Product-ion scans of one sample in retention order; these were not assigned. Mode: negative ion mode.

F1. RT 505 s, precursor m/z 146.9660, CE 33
61.988 / 100
146.966 / 13

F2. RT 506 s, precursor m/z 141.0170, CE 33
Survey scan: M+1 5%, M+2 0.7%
59.014 / 100
141.017 / 9

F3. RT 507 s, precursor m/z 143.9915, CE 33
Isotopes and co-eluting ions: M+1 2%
61.988 / 100
99.926 / 6
117.021 / 6
143.992 / 4

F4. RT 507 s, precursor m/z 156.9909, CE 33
59.014 / 100
112.922 / 24
156.990 / 3

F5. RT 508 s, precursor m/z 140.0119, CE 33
59.014 / 18
78.959 / 100
140.012 / 24

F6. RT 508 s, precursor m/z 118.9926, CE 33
60.975 / 6
61.988 / 5
66.010 / 19
76.970 / 100
92.013 / 7
93.021 / 5
94.981 / 24
101.007 / 12
117.001 / 5
118.994 / 21

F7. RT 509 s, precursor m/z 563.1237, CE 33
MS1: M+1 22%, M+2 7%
65.007 / 3
128.036 / 4
201.071 / 12
202.079 / 100
202.103 / 5
203.087 / 52
224.068 / 4
254.076 / 4
304.060 / 4
306.078 / 5
322.171 / 3
563.128 / 26

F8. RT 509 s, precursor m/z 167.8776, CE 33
76.201 / 12
78.959 / 20
167.878 / 100

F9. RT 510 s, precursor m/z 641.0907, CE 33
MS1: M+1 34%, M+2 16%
94.997 / 23
96.993 / 6
105.018 / 4
166.041 / 4
173.025 / 9
201.071 / 9
202.079 / 100
203.086 / 44
543.053 / 42
625.053 / 6
641.087 / 7

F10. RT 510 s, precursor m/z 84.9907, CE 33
54.905 / 2
57.993 / 6
76.079 / 2
84.991 / 100

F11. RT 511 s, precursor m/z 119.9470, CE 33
61.988 / 45
66.010 / 14
76.970 / 4
77.969 / 4
93.021 / 100
119.947 / 9

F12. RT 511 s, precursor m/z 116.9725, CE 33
73.030 / 17
90.010 / 17
99.926 / 100
116.973 / 11

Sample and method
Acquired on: Thermo Orbitrap Exploris 120
Study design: Tests whether loss of TIGAR in intestinal epithelium changes glycolysis and pentose phosphate pathway metabolites in mouse colon. Colon tissue from floxed control and epithelium-specific TIGAR knockout mice was compared with and without DSS-induced colitis, 3 mice per group.
This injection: run type: pooled QC; chromatography: HILIC; ACQUITY UPLC BEH Amide (150 x 2.1 mm, 1.7 μm); material: Colon
Project: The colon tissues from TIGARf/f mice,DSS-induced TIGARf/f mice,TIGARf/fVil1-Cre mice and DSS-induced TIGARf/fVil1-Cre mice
